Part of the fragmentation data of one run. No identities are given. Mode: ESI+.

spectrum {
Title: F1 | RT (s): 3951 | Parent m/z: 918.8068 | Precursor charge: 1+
901.8274   66
900.7468   301
883.9235   58
882.8889   49
873.8057   999
872.8468   105
859.7179   84
858.7584   49
855.7958   248
833.7228   69
831.7231   79
756.6063   175
637.5726   85
621.6705   51
619.5577   331
618.4508   69
617.5443   566
616.5760   132
603.5898   238
602.7123   48
601.5004   230
593.5311   119
591.5162   547
590.5323   184
589.6401   59
578.6451   72
577.5226   86
575.5758   396
}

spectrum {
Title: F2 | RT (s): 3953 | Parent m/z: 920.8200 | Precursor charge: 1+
903.6948   20
902.8304   229
875.8297   45
857.8314   999
839.8173   97
838.8074   149
835.7528   131
640.5449   53
639.5647   64
638.5468   137
637.5131   56
636.4606   20
621.6724   38
619.6050   72
605.6478   26
603.5815   309
602.5390   28
601.5703   754
593.6779   48
592.5331   40
591.6456   23
578.5351   19
577.5604   468
576.5595   32
575.5457   670
573.5673   62
317.2505   43
313.2421   21
}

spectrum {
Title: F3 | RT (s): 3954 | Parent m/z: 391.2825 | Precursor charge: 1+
391.2845   14
374.2844   14
373.3272   108
345.3378   11
333.3492   14
331.2008   19
289.3284   10
279.0950   999
261.0049   214
247.1314   10
233.1416   14
166.9501   186
148.9332   934
113.0758   287
71.1004   107
}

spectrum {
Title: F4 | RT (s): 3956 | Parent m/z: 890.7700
873.7916   255
872.9611   59
855.8507   53
845.6711   189
832.6659   16
831.6355   154
827.8993   29
707.6633   22
705.7076   17
619.5669   437
618.4565   35
617.5620   977
616.5803   27
603.6334   251
602.7710   15
597.5885   26
595.6026   23
593.5680   205
592.6471   23
591.5685   999
590.5844   42
589.5542   220
577.5604   166
576.5281   40
575.5553   570
563.5815   24
551.6807   26
549.5629   46
}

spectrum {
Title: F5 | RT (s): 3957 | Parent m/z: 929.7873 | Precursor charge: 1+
912.9705   116
911.9222   999
897.9169   148
893.9315   99
893.0719   66
886.0155   53
884.8773   57
871.8260   160
870.7726   317
869.6670   501
868.2191   67
866.9064   56
841.8293   90
823.8495   61
813.7670   91
810.7518   114
799.6815   53
783.7057   72
773.1801   57
751.7026   62
681.6201   68
647.6090   117
631.4661   296
630.4594   240
604.5831   63
601.6738   74
578.6143   78
571.7991   59
}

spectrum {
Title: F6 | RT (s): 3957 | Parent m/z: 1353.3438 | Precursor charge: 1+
1336.2754   540
1310.2238   343
1294.2185   615
1267.0492   431
1250.1603   621
1178.5209   236
1162.1208   415
1151.9241   403
1148.2222   412
1100.7164   197
1052.1160   999
1040.0103   326
993.8060   630
806.1351   500
771.7039   545
}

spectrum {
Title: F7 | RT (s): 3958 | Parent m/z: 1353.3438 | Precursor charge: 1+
1335.3151   706
1318.4266   127
1310.6001   106
1294.1857   101
1268.0673   140
1221.8322   108
1174.2539   97
1167.0574   116
1009.4082   102
924.9648   123
816.5454   154
737.5817   166
520.2293   119
504.2427   123
503.1508   115
446.2462   397
445.2573   999
430.1404   234
429.1259   462
372.0883   191
371.1154   635
356.0788   361
355.0427   923
342.0446   166
341.1168   583
327.9446   112
327.0843   214
324.9860   126
}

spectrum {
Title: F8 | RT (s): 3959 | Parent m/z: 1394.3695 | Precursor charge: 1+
1379.7273   388
1378.0493   201
1377.3655   999
1332.6415   180
1306.9609   231
1093.1825   511
1035.0065   230
1026.8755   329
1021.9944   402
1002.6731   695
848.3688   155
756.6066   229
740.6449   282
566.6442   157
}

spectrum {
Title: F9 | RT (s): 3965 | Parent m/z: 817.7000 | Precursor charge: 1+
800.8352   13
799.8093   190
798.7711   96
185.9959   60
184.9887   210
184.0371   999
}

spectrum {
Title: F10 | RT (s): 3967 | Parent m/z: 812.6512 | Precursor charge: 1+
796.4360   28
795.6599   534
794.8347   94
777.7811   72
763.6959   20
754.6259   39
753.6741   316
752.7379   65
725.5667   76
671.7568   46
629.7213   27
627.6006   999
607.6825   20
606.7660   19
605.5913   58
599.5946   46
535.3389   30
491.5089   31
476.4927   24
474.4438   24
467.4563   62
392.3812   26
390.2975   25
341.3254   30
207.9774   51
197.0345   47
184.9573   25
184.0046   160
}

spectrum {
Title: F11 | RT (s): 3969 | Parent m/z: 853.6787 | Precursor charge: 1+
806.9441   36
712.6303   158
690.6464   110
670.6017   59
583.4121   30
503.9268   35
471.4838   35
425.4012   38
312.0773   34
307.8925   34
249.2724   33
185.0762   93
184.0724   999
164.0076   113
162.9541   58
120.9658   90
}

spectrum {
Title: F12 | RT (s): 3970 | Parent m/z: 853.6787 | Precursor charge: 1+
836.7704   58
835.7908   141
835.1207   47
821.4711   19
818.6078   17
810.6770   316
795.7548   58
794.5878   909
766.5632   17
727.7709   16
713.5179   16
712.7197   999
711.8590   97
690.4191   15
670.6837   53
668.6326   34
599.5242   21
597.6671   67
593.5476   16
580.6494   23
579.6307   21
577.8053   17
571.5854   20
566.6580   16
555.5656   20
552.5356   16
505.4178   17
184.1745   49
}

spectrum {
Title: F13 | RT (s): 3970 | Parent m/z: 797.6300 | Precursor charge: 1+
797.6322   999
766.6059   14
765.6066   14
614.6277   13
427.0602   20
264.2682   37
237.1113   14
235.0956   17
215.1798   12
211.0957   14
203.1793   11
199.0849   33
198.0833   245
197.0800   661
196.0721   43
189.1633   16
184.0726   526
175.1468   12
163.1477   13
161.1322   16
149.1319   23
135.1164   18
124.9997   12
123.1166   24
121.1004   14
109.1010   40
104.1068   14
95.0853   26
}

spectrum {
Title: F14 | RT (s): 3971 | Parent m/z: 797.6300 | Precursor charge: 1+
779.7251   330
778.6489   88
766.6626   165
765.6927   344
764.7034   167
754.6627   85
741.6041   93
738.6528   457
737.6399   120
715.5886   151
714.6096   148
687.6624   75
656.6745   180
646.5768   89
614.7239   99
612.5912   85
601.6107   73
600.5991   153
599.5967   91
586.5974   96
578.6160   76
545.5923   85
544.5626   96
237.0509   84
198.9626   92
198.0038   369
197.0347   999
184.0357   222
}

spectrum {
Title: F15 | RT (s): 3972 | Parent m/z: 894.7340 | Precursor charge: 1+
876.8502   117
836.6656   70
835.7458   67
831.8097   151
809.7292   69
753.7977   53
709.7148   91
639.5297   255
638.5513   102
637.5747   144
621.5474   55
615.5275   51
613.4730   166
612.4921   60
611.4742   121
593.5485   131
592.5537   145
591.5023   60
579.5474   63
578.6122   68
577.5494   999
575.5179   431
551.5708   202
549.4876   221
321.2251   65
319.1846   97
317.1548   69
184.0222   49
}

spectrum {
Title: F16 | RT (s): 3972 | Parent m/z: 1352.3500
1334.2949   211
1319.9240   88
1317.8818   66
1308.2821   49
1306.4088   51
1292.7738   95
1234.3396   72
1182.8185   43
1137.1356   72
952.0046   46
924.0189   62
868.4369   54
839.9557   57
745.6965   70
744.5529   53
593.2346   54
519.1007   69
503.1288   418
475.1389   44
447.3277   45
445.1262   536
429.0653   697
415.0552   107
371.0610   453
354.9794   999
341.0475   312
325.0013   168
280.9855   72
}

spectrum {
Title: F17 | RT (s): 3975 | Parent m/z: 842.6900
825.6866   671
824.8372   398
823.9377   214
807.7960   104
797.6575   720
796.8295   71
795.5875   117
783.6782   170
782.6587   175
779.7667   94
765.7545   76
757.6068   150
741.7434   77
715.6484   84
657.6516   350
603.4939   150
601.6063   110
600.6711   95
599.6011   82
586.7356   78
546.5197   123
545.5895   96
544.5507   86
523.5606   178
199.0539   79
198.0917   305
196.9948   672
183.9968   999
}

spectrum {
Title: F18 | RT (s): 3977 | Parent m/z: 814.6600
797.7142   680
796.8080   301
795.9226   42
779.6434   64
756.7054   38
755.6788   32
754.8777   41
673.6897   81
629.6089   439
625.5829   65
601.6416   74
599.6230   144
597.5796   34
575.5629   296
573.6251   131
571.5861   32
569.5915   33
547.5216   85
543.5883   65
541.4263   54
521.5493   61
519.5422   49
517.5046   68
493.4722   234
467.5346   72
313.2708   33
185.0876   124
184.0667   999
}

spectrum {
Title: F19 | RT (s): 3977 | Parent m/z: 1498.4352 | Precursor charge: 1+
1481.1345   59
1470.3385   40
1440.4581   64
1438.4869   83
1433.0505   80
1372.5060   84
1326.2063   87
1250.1038   82
1159.9009   44
899.6056   669
898.5220   226
897.5931   999
895.5323   206
881.7395   60
879.6492   484
875.5859   266
873.4619   211
871.6825   98
849.5394   267
799.6865   112
743.5674   98
625.5912   35
623.6506   113
602.7255   124
601.4682   80
599.5664   45
488.8016   54
}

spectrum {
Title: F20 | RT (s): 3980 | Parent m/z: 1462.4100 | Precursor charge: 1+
1297.6018   999
1263.5104   249
1185.3403   280
1156.5585   473
1029.5170   295
992.2338   292
870.5016   299
697.4108   274
641.6542   246
626.5826   233
546.6234   278
501.1646   287
426.0436   304
420.4684   304
281.9240   238
145.1043   221
130.9252   251
}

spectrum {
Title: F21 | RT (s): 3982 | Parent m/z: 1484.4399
1467.0569   217
1466.3966   999
1454.2749   664
1431.1807   652
1424.4739   291
1410.6687   775
1334.1841   637
1311.9008   520
1288.4884   792
1278.3696   205
1252.7205   439
1198.8156   803
1167.9757   467
1165.8542   338
1145.9730   650
1024.8354   640
895.4441   185
884.7418   738
880.6177   230
750.6941   764
650.6911   242
640.8457   630
525.3136   238
429.2532   452
}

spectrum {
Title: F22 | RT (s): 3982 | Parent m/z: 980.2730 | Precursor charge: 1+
430.0887   166
429.0863   204
416.0357   252
415.0353   262
400.9860   99
360.0283   439
359.0272   835
356.0690   435
355.0685   707
345.9753   80
344.9763   203
342.0171   350
341.0164   558
326.9626   69
300.0605   373
299.0606   970
286.0079   119
285.0089   357
282.0507   298
281.0503   723
239.0939   407
226.0410   128
225.0417   746
222.0844   248
221.0833   898
167.0552   218
150.0430   65
149.0441   999
}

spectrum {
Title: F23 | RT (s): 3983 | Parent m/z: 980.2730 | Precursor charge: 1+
503.1045   22
475.0052   61
429.0880   210
418.9934   81
415.0351   411
400.9837   102
359.0275   962
355.0687   819
344.9749   206
341.0167   570
326.9640   41
324.9840   26
299.0607   999
295.1023   53
285.0085   310
283.0281   27
281.0502   721
266.9973   41
239.0940   376
227.0222   31
225.0420   614
223.0628   25
221.0835   815
209.0110   35
207.0327   38
167.0548   177
149.0443   748
147.0649   53
}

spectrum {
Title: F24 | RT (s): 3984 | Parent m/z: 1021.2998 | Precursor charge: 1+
1007.0173   80
1003.9596   510
1002.8335   999
984.7207   75
975.9347   79
961.1245   142
957.8717   81
936.6168   106
932.5995   118
899.6577   184
860.5442   72
851.9856   98
845.0656   89
817.7308   73
811.7914   66
791.7606   133
784.7750   79
719.4688   147
711.7020   85
670.8772   85
663.7306   76
659.8165   91
627.5287   80
603.6458   290
575.5903   85
545.4087   129
444.3411   76
263.2787   74
}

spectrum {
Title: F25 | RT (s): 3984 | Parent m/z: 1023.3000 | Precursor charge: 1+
1006.0277   999
1005.0168   760
991.9017   98
987.2003   114
967.3853   148
965.9308   120
963.3069   201
936.2032   209
923.9447   209
882.7023   168
877.9307   94
838.9504   173
834.0223   409
782.7234   78
767.6177   115
755.8778   156
719.5107   135
701.6174   109
669.7612   76
600.2522   158
581.5020   208
489.5175   91
465.3435   85
461.3702   173
436.3114   150
417.2396   78
389.4131   138
335.4160   141
}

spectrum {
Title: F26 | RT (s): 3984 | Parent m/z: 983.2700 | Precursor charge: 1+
361.0244   325
360.0268   405
359.0268   400
355.0692   166
346.9734   127
344.9742   145
343.0146   177
342.0174   158
341.0167   237
301.0580   259
300.0610   392
299.0604   677
287.0054   150
286.0087   194
285.0080   345
283.0482   169
282.0501   206
281.0500   405
239.0942   286
227.0371   120
226.0421   191
225.0418   632
222.0837   218
221.0833   618
167.0547   204
151.0407   118
150.0434   201
149.0442   999
}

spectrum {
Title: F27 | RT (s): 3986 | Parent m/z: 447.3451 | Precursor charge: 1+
431.2066   16
307.1713   373
289.1591   999
167.0608   16
148.9748   66
141.0787   805
99.1010   205
85.0975   205
83.1058   18
}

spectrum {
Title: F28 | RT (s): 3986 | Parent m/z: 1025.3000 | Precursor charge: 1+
1009.4706   121
1008.0715   390
1006.9834   999
995.7178   359
978.0378   138
967.2971   128
964.6051   160
949.6846   222
927.7592   194
922.5735   175
910.9645   147
909.9373   126
906.7206   117
889.6414   132
885.0494   66
864.6323   95
856.8024   205
837.6171   205
831.7343   96
789.6387   186
783.7997   232
740.9218   149
733.8015   134
701.4526   79
525.9242   72
415.2441   154
285.0525   64
217.9773   76
}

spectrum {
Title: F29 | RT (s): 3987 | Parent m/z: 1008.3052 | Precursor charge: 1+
990.0266   999
978.4579   123
977.1249   263
964.0280   239
963.1012   233
962.0654   227
951.1161   249
949.9636   160
948.8861   143
947.6813   199
933.7166   123
922.7256   120
908.7308   99
881.5760   103
865.9003   107
838.9561   124
767.8998   133
763.6895   93
756.5978   95
755.5321   194
743.4369   136
629.6140   114
617.5985   92
576.6141   114
557.5328   127
503.0446   336
429.2252   218
309.2686   99
}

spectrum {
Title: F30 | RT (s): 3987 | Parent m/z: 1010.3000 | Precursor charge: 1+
992.9874   548
992.1047   999
973.9537   105
965.9498   96
965.2145   304
964.1333   131
954.7233   130
952.1174   397
949.9547   106
933.9183   312
921.9884   113
903.1042   174
864.8563   92
863.9340   257
839.0214   172
830.7533   80
800.0298   77
754.7811   131
742.8818   77
675.0001   145
626.5900   228
445.7100   100
430.0182   108
429.1160   88
416.9318   86
355.0915   123
315.3546   96
313.1722   123
}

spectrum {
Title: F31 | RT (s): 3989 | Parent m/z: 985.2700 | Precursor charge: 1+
417.0326   238
362.0237   287
361.0249   543
360.0270   434
359.0289   395
358.0666   325
357.0657   512
356.0687   479
355.0674   315
343.0146   334
342.0170   246
341.0162   228
302.0582   273
301.0577   626
300.0607   413
299.0609   564
283.0478   358
282.0504   263
281.0498   404
241.0908   209
239.0933   359
227.0381   252
225.0419   513
223.0795   324
222.0835   297
221.0834   646
151.0410   254
149.0442   999
}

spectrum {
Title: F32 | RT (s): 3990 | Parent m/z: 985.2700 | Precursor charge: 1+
968.1874   289
508.0878   271
507.1210   411
506.1098   775
505.1360   635
504.1121   337
503.1699   165
434.0828   164
433.0819   388
432.0854   809
431.0750   999
430.0915   486
429.0958   332
359.0644   153
358.0180   255
357.0601   449
356.0648   292
355.0562   261
343.9867   186
342.9899   298
341.9781   206
340.9992   210
285.0025   134
284.0193   312
283.0178   723
282.0092   528
281.0117   537
266.9476   107
}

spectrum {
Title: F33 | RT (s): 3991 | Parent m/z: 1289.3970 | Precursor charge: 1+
1273.5485   174
1272.2357   999
1260.5654   153
1255.3173   253
1235.0886   170
1230.9998   175
1230.2037   217
1227.3943   122
1225.5472   94
1216.3073   172
1203.4260   131
1122.8884   150
1114.3169   248
1056.1252   191
1009.8420   111
1008.4640   140
996.1033   111
976.5146   163
875.7152   91
815.8828   147
802.9420   97
677.6725   189
656.2552   89
465.3329   94
449.3350   141
421.1573   150
357.1564   141
291.2343   259
}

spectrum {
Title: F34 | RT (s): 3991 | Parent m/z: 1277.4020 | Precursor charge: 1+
1261.2311   655
1260.0176   573
1245.8425   97
1242.8824   267
1237.0103   232
1235.5557   205
1218.1331   101
1202.1276   153
1201.4777   999
1200.8464   243
1199.5426   89
1197.1105   68
1190.1803   87
1162.0282   198
1156.1553   161
1102.4080   97
1093.9570   170
1084.1779   142
987.1232   234
968.0292   174
931.9240   144
916.9218   57
633.6927   68
628.7731   73
624.5730   176
531.7081   140
326.0250   151
281.2891   128
}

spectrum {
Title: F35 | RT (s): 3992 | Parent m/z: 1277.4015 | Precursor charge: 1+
1260.4951   291
1259.3419   397
1248.9091   114
1245.1412   122
1241.2930   58
1233.0496   170
1223.4806   84
1222.2842   83
1212.9418   232
1203.2977   188
1200.2898   999
1187.0286   56
1158.1665   80
1101.7965   76
1086.2516   57
969.7729   232
838.7711   126
817.6781   68
768.5399   120
755.1896   54
721.4554   143
694.7080   74
681.4341   72
572.5384   136
550.6208   99
523.5272   123
447.3380   100
267.0136   114
}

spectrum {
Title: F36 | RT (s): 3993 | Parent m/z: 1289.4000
1272.2654   999
1271.4025   890
1232.0376   686
1225.2207   433
1215.2256   826
1202.0270   579
1188.3278   308
1148.6791   549
1135.2300   410
1101.9612   496
1096.6859   994
1071.0601   487
1064.2131   318
1057.9912   335
1056.7491   539
1037.4443   313
1008.1296   305
975.1123   354
937.6268   380
900.8619   403
870.9178   290
839.5288   515
793.9059   563
721.5228   428
701.2615   512
631.8611   299
529.4238   373
478.5115   293
}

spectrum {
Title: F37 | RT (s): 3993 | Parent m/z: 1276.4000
1259.1700   702
1258.1606   429
1241.4266   100
1240.1689   141
1233.2164   154
1223.4342   110
1219.2427   282
1217.2780   182
1214.2231   105
1204.0630   111
1202.2253   102
1201.3429   224
1199.3308   999
1198.1948   117
1191.6604   126
1187.9756   144
1186.4668   194
1019.8121   97
1017.2997   122
984.6648   134
977.4153   121
952.4459   110
945.8676   108
882.0305   148
763.8735   98
596.0958   171
521.2350   89
448.2854   111
}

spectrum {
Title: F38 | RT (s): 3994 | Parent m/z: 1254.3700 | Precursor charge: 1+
1206.2570   16
1205.3323   999
1204.5923   199
1203.7616   37
983.3827   22
982.2686   24
981.3677   33
908.5103   13
}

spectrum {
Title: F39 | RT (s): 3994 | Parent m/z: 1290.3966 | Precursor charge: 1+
1275.3180   713
1274.3506   999
1234.7695   485
1232.2347   859
1215.4380   395
1207.7467   281
1197.6987   513
1191.0344   722
1181.9220   379
1177.9932   460
1132.1476   744
1045.1503   340
1043.1482   611
1008.8184   801
995.9869   540
993.1993   402
986.3740   388
969.1661   517
966.0634   389
859.3107   400
854.0568   248
838.9728   436
787.4066   395
744.0477   402
729.4677   666
686.3183   632
661.5010   494
536.2684   611
}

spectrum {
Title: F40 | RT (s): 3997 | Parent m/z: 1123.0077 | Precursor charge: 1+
1106.0599   723
1105.2223   999
1104.2209   177
1093.1554   200
1088.9327   148
1086.0424   301
1081.8951   144
1065.9019   187
1063.9155   496
1062.8088   482
1061.0525   283
1060.2480   374
1036.2091   115
1034.3337   191
1021.2612   152
982.8098   117
962.5205   213
921.9164   130
889.7185   150
860.6301   169
783.8651   114
772.6980   110
757.6549   143
646.5903   121
600.5389   114
545.4418   463
453.1796   131
379.0887   117
}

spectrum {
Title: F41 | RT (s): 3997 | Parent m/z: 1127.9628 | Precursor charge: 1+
1111.1750   304
1110.1060   999
1109.2869   148
1093.0538   421
1069.1038   330
1068.1692   332
1066.1644   195
1053.7511   295
1043.8705   125
1028.0668   184
1011.0424   164
972.0630   120
966.8235   139
957.7384   142
953.8695   297
933.7946   272
921.9082   208
872.3773   272
843.7372   135
837.7758   288
722.7411   127
714.3866   150
705.4244   140
674.9692   120
633.4673   159
620.5522   130
498.4045   316
429.2619   275
}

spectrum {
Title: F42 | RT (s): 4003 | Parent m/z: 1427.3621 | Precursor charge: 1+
1411.1849   53
1410.0204   53
1398.9220   67
1380.1564   72
1242.3413   80
1238.1494   53
1163.9093   57
1130.1470   55
1121.4399   79
1045.0223   70
851.5063   999
850.6472   83
833.7212   77
823.6532   61
711.4329   28
707.6501   105
577.5524   247
448.3514   54
356.0123   27
}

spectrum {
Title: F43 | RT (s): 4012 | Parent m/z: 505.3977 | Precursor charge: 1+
497.4749   45
496.6052   84
489.1082   114
488.4086   207
487.5658   999
486.6602   32
469.4820   50
460.3784   232
449.3969   35
448.5176   50
447.2296   74
445.3551   248
442.4013   45
431.3762   71
417.1143   316
393.3641   34
361.3290   44
357.3166   47
343.0798   85
297.2741   36
284.8203   48
283.0968   374
282.1294   197
281.0517   261
223.1861   72
222.1552   61
221.0988   98
109.1214   48
}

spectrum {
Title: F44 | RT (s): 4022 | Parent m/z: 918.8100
901.8408   999
901.1262   236
883.7830   217
873.7971   235
859.6897   63
855.7478   142
756.6453   59
649.5647   50
647.5515   87
625.6223   65
623.6073   166
621.5692   149
619.5708   726
618.6914   48
617.5533   730
605.6235   99
603.5641   356
601.5074   56
599.6362   131
597.6425   125
595.5657   46
591.5024   291
589.4990   116
577.5382   356
575.5894   99
573.5406   193
572.5710   87
571.4890   156
}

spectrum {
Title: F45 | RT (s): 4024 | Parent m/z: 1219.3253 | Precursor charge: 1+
1204.4324   581
1202.2280   752
1188.3076   355
1187.3713   287
1161.8594   311
1160.3970   395
1096.3280   429
1037.0822   345
905.2471   834
757.2628   313
683.2421   365
681.2197   298
609.2594   304
534.1959   375
503.2031   286
460.1118   604
447.0948   362
431.1290   599
429.2068   999
386.2886   327
373.2302   361
357.1141   420
356.0793   344
355.1497   569
341.0604   346
312.0430   379
311.0905   624
281.0955   731
}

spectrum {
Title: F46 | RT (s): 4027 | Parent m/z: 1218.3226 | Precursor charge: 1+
1204.0742   166
1202.2826   433
1201.1835   886
1187.3328   233
1186.4482   347
1160.1814   153
904.2178   185
891.3641   242
830.5104   336
756.3328   271
755.3174   259
754.6765   151
682.2863   334
608.2278   455
519.1771   215
504.1965   203
503.1617   272
430.2097   224
429.0034   346
385.0931   156
372.2054   154
371.0955   246
356.2098   269
355.0615   999
340.9803   376
312.0866   480
311.0565   589
281.2197   359
}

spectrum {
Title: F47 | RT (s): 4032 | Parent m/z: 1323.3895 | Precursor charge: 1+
1298.0090   147
1260.5623   79
1181.7202   57
933.4949   58
849.2360   66
674.5124   55
566.7371   59
562.5820   54
543.6901   60
437.4814   51
398.2700   60
373.8784   61
362.8414   55
238.0790   157
237.0779   999
155.1539   50
137.0329   55
120.0123   50
}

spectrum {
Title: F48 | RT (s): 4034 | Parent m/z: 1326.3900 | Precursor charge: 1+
1301.5903   65
1298.4009   194
1178.6752   60
897.1426   62
882.9694   54
878.1192   74
877.7563   64
815.9272   66
687.8237   77
642.2931   62
600.7850   61
515.3635   66
508.7499   68
449.9123   58
306.3553   68
283.7031   56
264.1970   65
239.0750   236
238.0790   336
237.0779   999
225.0450   84
224.0681   64
213.2191   61
204.0764   63
184.1478   71
169.1484   60
139.0903   53
}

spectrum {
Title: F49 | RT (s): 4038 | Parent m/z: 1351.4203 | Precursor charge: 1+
1334.6172   624
1317.9004   163
1294.2513   233
1292.1641   91
1275.4316   999
1274.6897   252
1259.9235   167
1222.6910   83
1111.9225   179
1092.8859   89
1030.0599   228
1020.6453   74
994.8280   79
968.8651   54
947.5159   77
815.2465   81
757.3734   91
679.3665   139
491.3710   58
}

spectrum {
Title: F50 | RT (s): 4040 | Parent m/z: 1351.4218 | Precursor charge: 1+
1334.1370   116
1333.4198   434
1324.7880   330
1318.6329   151
1292.8136   315
1291.4999   565
1290.1404   195
1274.4456   999
1220.8560   284
1135.2142   324
1124.2948   146
1091.6887   216
1052.4823   118
1038.8051   296
984.9148   136
937.7837   175
837.8550   499
820.4320   192
754.6902   267
691.7734   212
621.2213   426
579.0996   74
577.7088   302
527.4545   247
385.1410   159
}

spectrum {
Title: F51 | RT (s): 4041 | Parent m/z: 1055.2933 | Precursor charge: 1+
417.0320   117
416.0346   148
415.0346   190
361.0238   244
360.0276   257
359.0271   592
357.0659   430
356.0689   457
355.0686   999
344.9741   161
343.0150   108
341.0161   406
301.0572   188
300.0606   235
299.0604   934
286.0084   112
285.0088   437
283.0475   139
282.0505   205
281.0501   669
239.0939   476
226.0418   131
225.0418   690
223.0800   126
222.0839   183
221.0835   830
167.0546   214
149.0443   978
}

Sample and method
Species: Mus musculus
MS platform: LTQ Orbitrap Velos
Preparation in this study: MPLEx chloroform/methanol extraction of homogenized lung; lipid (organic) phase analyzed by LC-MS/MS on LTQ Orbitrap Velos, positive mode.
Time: 2 days
Material: lung
Method: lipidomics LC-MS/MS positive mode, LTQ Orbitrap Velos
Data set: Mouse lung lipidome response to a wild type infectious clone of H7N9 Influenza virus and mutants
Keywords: omics, lipidomics, H7N9
Accession: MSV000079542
